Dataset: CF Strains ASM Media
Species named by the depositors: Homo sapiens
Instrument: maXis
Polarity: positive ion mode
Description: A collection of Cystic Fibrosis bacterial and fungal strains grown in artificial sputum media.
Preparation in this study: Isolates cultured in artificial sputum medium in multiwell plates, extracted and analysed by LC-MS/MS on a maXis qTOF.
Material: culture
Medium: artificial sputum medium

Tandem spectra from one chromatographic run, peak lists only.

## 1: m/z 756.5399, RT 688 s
strong (>30%): 184.0755 756.5414
medium (5-30%): 87.0400 200.1167 203.1284 222.9780 256.0513 275.1226 320.1494 321.1565 345.1875 570.3145 584.3932 641.5126 696.5046 697.4662 753.5818 754.5732

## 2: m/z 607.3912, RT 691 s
strong (>30%): 439.2007 495.2669 496.2646 551.3263 604.4022
medium (5-30%): 178.1452 203.1227 266.2469 280.2437 309.3864 340.2197 370.3489 440.2100 494.1098 495.3344 497.2718 552.3297 605.5892

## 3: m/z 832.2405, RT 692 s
strong (>30%): 299.0656 355.0712 356.0706 829.5922
medium (5-30%): 87.0197 149.0431 239.0974 264.2765 281.0489 357.0795 359.0266 395.1931 429.0814 430.0988 490.0750 503.1024 830.5756 830.6176

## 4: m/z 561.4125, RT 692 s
strong (>30%): 225.0351 264.2691 337.1568 449.2866 559.3826 559.5246 561.4122
medium (5-30%): 87.0474 252.8391 258.1101 265.2711 282.2801 338.1658 353.1473 450.2845 527.5311 558.4986 559.4698

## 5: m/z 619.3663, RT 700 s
strong (>30%): 219.1715 264.2654 619.3705
medium (5-30%): 117.0941 128.9233 133.0845 263.2678 273.1904 333.9604 464.2324 493.5661 494.0167 558.0055 582.4838 603.5645 603.5987 604.6030 617.4074

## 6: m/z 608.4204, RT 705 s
strong (>30%): 608.4191
medium (5-30%): 87.0437 100.0720 157.1216 264.2678 265.2705 283.2645 285.2941 299.3087 355.2683 373.9608 454.8277 508.3007 568.4119 587.4932 591.3734 591.5184 605.3897

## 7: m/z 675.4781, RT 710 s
strong (>30%): 675.4792
medium (5-30%): 87.0576 115.0725 163.1158 169.9363 194.1360 216.1420 264.2638 391.2516 506.3363 563.3616 565.3773 566.3865 582.8542 614.4797 656.3246 673.5759 673.6218

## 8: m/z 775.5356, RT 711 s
strong (>30%): 775.5295
medium (5-30%): 184.0695 219.0713 221.0769 223.8784 247.0538 265.0699 267.0859 285.1001 319.1689 319.2293 375.2657 469.2833 561.4580 663.4016 664.4240 693.5373 772.5510

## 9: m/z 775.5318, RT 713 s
strong (>30%): 775.5309
medium (5-30%): 147.0790 159.1365 221.0779 221.1178 265.0668 267.0866 278.1644 285.0875 341.1566 381.1493 654.5886 663.4288 715.5122 716.4771 771.4406 771.5759 773.5480

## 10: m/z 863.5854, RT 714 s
strong (>30%): 863.5851
medium (5-30%): 125.0816 216.9697 247.0944 293.0387 294.1763 304.1329 311.1114 312.1115 324.1542 362.1573 367.1858 555.4218 804.5603 859.5862 860.6129 861.5767 861.6596

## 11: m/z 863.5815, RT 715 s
strong (>30%): 311.1106 861.5684 863.5845
medium (5-30%): 223.0607 293.1705 312.1129 313.1192 362.1634 367.1800 378.1552 380.1635 435.2159 452.2197 801.5480 803.5568 859.6229 860.6005 860.6455

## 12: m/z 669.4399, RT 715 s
strong (>30%): 669.4395
medium (5-30%): 87.0416 113.1357 132.0407 171.0831 205.1474 219.1708 227.9443 241.0783 252.2702 264.2669 286.1844 311.2886 325.1981 342.1872 632.7009 633.4943 666.6093

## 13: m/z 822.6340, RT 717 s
strong (>30%): 822.6420
medium (5-30%): 175.9532 229.1461 277.2196 322.2686 329.1277 389.1651 407.2523 417.2372 435.2993 449.3156 463.2682 564.5362 565.4244 756.5483 762.6011 820.3567 821.0970

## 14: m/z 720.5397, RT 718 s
strong (>30%): 184.0748 577.5182 608.4146 720.5364
medium (5-30%): 62.9050 125.0058 200.1277 233.1704 234.1548 313.1958 392.2725 406.2946 423.7557 452.2983 493.2991 497.2789 565.4227 718.5607

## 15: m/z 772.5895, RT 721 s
strong (>30%): 267.0874 285.0982 341.1559
medium (5-30%): 184.0738 221.0767 265.0667 265.1295 268.0858 283.0904 285.1372 286.1059 307.0920 342.1597 391.2769 437.2145 457.2190 664.4060 665.4146

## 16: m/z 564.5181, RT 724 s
strong (>30%): 282.2806 561.3243 564.5149
medium (5-30%): 184.1176 229.2461 269.7060 280.2770 302.2119 309.3271 310.3165 327.3365 457.2735 517.4987 558.7339 561.2648 562.3199 562.3880 562.5376

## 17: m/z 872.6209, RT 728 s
strong (>30%): 872.6206
medium (5-30%): 362.1629 526.3583 870.6096
weak (<5%): 200.1278 379.1777 380.1771 388.2332 429.2776 434.2176 437.2276 449.2491 476.2935 569.3699 589.3741 645.9202 741.4374 869.1798

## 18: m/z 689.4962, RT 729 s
strong (>30%): 689.4971
medium (5-30%): 95.0848 158.1349 207.1226 282.3239 296.1089 307.2222 421.2676 432.3556 503.3564 533.3775 551.5095 556.4523 577.3615 578.3765 580.3843 686.4426 687.5421

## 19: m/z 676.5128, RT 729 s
strong (>30%): 87.0437 153.0595 191.1532 199.0550 264.2608 264.2836 265.3101 315.3623 324.2512 495.2678 504.3648 511.2520 523.1435 567.3281 594.5131 609.3173 616.4999 674.5029

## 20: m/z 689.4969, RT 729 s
strong (>30%): 577.3718 689.4990
medium (5-30%): 147.1006 239.0526 255.1397 264.2642 283.2672 434.2352 443.7310 465.2492 496.5616 578.3701 578.4127 579.3996 619.5278 686.4404 686.5372 687.4507

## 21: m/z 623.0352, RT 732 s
strong (>30%): 413.9777 540.0092 558.0339 620.3783 623.0300
medium (5-30%): 115.0889 156.1369 186.1546 186.9664 226.9737 267.9659 309.9641 330.9348 371.1763 373.9734 374.0247 456.0508 477.9959

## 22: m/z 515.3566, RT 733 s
strong (>30%): 515.3582
medium (5-30%): 45.0058 124.0855 143.0166 224.2030 228.2303 257.2715 260.1619 266.1176 267.1173 269.2495 283.2639 296.2259 420.0659 451.0004 496.4774 498.4371 513.5249

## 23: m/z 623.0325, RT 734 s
strong (>30%): 477.9996 540.0065 558.0161 623.0383
medium (5-30%): 233.0206 247.9981 252.2612 271.9370 284.2613 373.9653 393.9705 413.9758 415.9668 534.5768 540.1108 541.0102 567.2899 619.3658

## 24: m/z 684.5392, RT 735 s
strong (>30%): 149.0605 221.0427 239.0543 257.0673
medium (5-30%): 87.0420 177.0499 179.0697 193.0490 223.0624 252.2662 264.2672 265.2723 283.2803 295.1142 313.1331 369.1910 619.5229 629.0378

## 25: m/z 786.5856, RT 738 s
strong (>30%): 786.5851
medium (5-30%): 146.9899 173.1543 177.1186 184.0739 247.1543 337.1499 347.0295 353.1553 426.3057 447.1498 506.3168 619.5192 678.4670 723.5253 783.5242 784.5659 784.6790

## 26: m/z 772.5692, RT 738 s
strong (>30%): 391.2865 772.5693
medium (5-30%): 108.0687 124.0832 142.1193 149.0577 241.0697 287.1797 322.2108 335.2178 354.2282 393.2961 424.2795 498.3390 519.3683 576.4363 632.6326 684.7522

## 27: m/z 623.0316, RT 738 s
strong (>30%): 351.9608 393.9719 475.9970 477.9872 540.0106 558.0201 623.0350
medium (5-30%): 70.0385 106.0387 107.9634 266.2925 278.1447 290.0045 395.9683 455.0618 455.9867 620.3722 621.3636

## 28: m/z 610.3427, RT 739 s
strong (>30%): 90.9764 123.1218 149.0383 167.9854 168.1194 201.0036 217.0079 236.1720 260.0495 264.2726 282.2800 312.3026 452.8214 563.5468 567.5082 607.4884 608.3937 610.3448

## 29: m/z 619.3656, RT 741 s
strong (>30%): 395.9774 415.9639 475.9886 478.0026 538.0010 540.0027 558.0164 617.4314 617.4673 617.5698 619.3651
medium (5-30%): 302.1423 374.0338 416.9577 528.5448 533.3267 577.1321 594.4033

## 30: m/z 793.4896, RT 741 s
strong (>30%): 789.5585 790.5712 791.5620 793.4972
medium (5-30%): 255.1516 287.0461 306.1046 329.2003 336.8070 348.1656 358.1705 370.2298 618.4288 619.4650 666.4760 677.4123 735.5349 790.6747

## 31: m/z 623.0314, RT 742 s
strong (>30%): 290.9325 475.9976 540.0043 558.0219 623.0324
medium (5-30%): 197.1107 204.9835 245.9394 327.9666 334.0259 393.9721 413.9746 427.0772 477.9918 541.0082 558.1185 621.4233 621.4929

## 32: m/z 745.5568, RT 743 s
strong (>30%): 745.5598
medium (5-30%): 86.1060 151.0030 157.1167 158.1229 184.0761 201.1217 239.0581 363.2485 552.5063 555.7070 587.4116 603.5282 620.5327 633.4395 634.4407 663.4469 743.6115

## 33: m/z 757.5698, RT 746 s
strong (>30%): 757.5714
medium (5-30%): 149.0447 184.0738 225.0409 225.0714 239.0965 299.0629 355.0788 516.3907 643.3654 645.4540 646.4468 691.5012
weak (<5%): 82.1156 146.9822 167.0541 543.3809 622.5337

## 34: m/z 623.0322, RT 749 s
strong (>30%): 111.1152 290.9226 363.1732 394.0482 415.9717 422.8486 455.9888 477.9910 496.0164 540.0118 558.0204 602.0182 619.3587 619.5971 620.3719 620.4818 623.0347
medium (5-30%): 341.2106

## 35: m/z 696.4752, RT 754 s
strong (>30%): 560.4982 561.5009
medium (5-30%): 87.0436 95.0847 123.1193 197.1215 236.1286 271.1405 362.2335 562.4982 632.0361 675.4607 680.4916 691.5240 692.5181 693.4485 693.5174 694.6112

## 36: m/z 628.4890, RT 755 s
strong (>30%): 560.5006 561.5061
medium (5-30%): 89.0602 562.5082
weak (<5%): 115.0842 116.0705 117.0921 123.1142 297.2050 438.2455 461.1801 496.4726 499.3824 547.5143 561.3594 563.5194 572.3726 607.5963

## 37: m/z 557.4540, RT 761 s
strong (>30%): 133.0846 177.1635 187.1482 242.2809 269.2458 274.2496 299.2129 301.2170 301.2485 311.2951 349.2398 515.3185 537.7252 540.0463 553.9188 554.5614 555.4667 557.4530

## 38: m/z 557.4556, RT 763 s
strong (>30%): 87.0400 88.0481 231.9415 270.2806 279.1996 283.2933 301.2216 302.2277 347.1920 383.2009 390.9286 428.3433 435.9715 515.3185 554.3957 554.5588 555.4001 555.5695

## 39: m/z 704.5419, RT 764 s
strong (>30%): 184.0760 190.1230 244.0663 245.1278 260.1646 286.1470 304.1561 305.1636 322.1689 350.1607 388.2872 421.2638 434.2880 462.2872 463.2912 591.3869 633.5123 648.0290

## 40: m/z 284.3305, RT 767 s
strong (>30%): 175.0635 186.0554
medium (5-30%): 55.0032 130.0649 134.0978 146.0610 147.0661 154.0668 158.0574 174.0548 175.9352 187.0613 188.0696 189.0793 200.0714 201.0860 202.1096 226.0876

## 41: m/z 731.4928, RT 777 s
strong (>30%): 686.4388 687.4403
medium (5-30%): 87.0469 174.0160 184.0739 261.1952 287.1815 294.1902 495.2688 607.3926 660.5875 685.4446 687.5550 688.4447 689.4586 727.4720 728.6448 729.6453

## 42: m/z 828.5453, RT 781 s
strong (>30%): 165.1135 166.0987
medium (5-30%): 87.0492 107.0604 110.8847 120.0878 123.1216 124.0886 164.1173 166.1660 167.1025 170.0992 264.2674 265.2603 292.3128 607.4040 685.4300 772.5609

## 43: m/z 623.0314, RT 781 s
strong (>30%): 475.9905 477.9900 540.0059 619.3598 620.3649 623.0297
medium (5-30%): 127.0253 168.0238 181.0767 230.1315 264.2669 264.9410 396.1258 455.9835 539.3990 541.0122 558.0239 619.4977

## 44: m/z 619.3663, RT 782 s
strong (>30%): 289.9499 415.9813 457.9916 540.0091 541.0162 558.0476 619.3733
medium (5-30%): 97.0624 247.2409 282.2737 450.0035 455.9806 479.3306 515.3524 574.3679 616.5753 617.4662 617.5579

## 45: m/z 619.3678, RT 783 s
strong (>30%): 540.0126 558.0142 619.3671
medium (5-30%): 250.1907 264.2844 276.1023 287.9391 329.9651 354.9310 357.1327 393.9702 415.9843 455.9854 458.9318 477.9857 560.0258 565.5952 617.4684

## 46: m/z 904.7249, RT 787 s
strong (>30%): 206.1336 242.2844 247.1684 663.4597
medium (5-30%): 87.0445 124.0878 203.1251 241.1033 241.1791 241.2388 243.2856 243.9425 248.1667 607.3910 608.3873 664.4579 672.6375 807.1676

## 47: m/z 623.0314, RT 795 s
strong (>30%): 477.9892 540.0063 623.0341
medium (5-30%): 127.9876 206.9689 270.9181 274.9377 290.9288 331.9558 333.9510 380.2839 393.9736 413.9754 455.9960 458.9747 541.0126 558.0153 602.0044

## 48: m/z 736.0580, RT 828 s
strong (>30%): 644.0096
medium (5-30%): 115.0385 116.0380 130.9976 167.0330 175.9797 295.9545 333.4080 367.4236 376.3167 410.8266 452.8496 514.7788 562.8658 586.8087 596.9111 622.0286 645.0035

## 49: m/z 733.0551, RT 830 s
strong (>30%): 644.0099
medium (5-30%): 109.9217 115.0402 279.1694 288.9215 331.8998 365.9962 377.0422 378.0116 386.0229 534.8516 583.0253 609.8261 618.3579 622.0234 644.1011 644.1368 645.0000
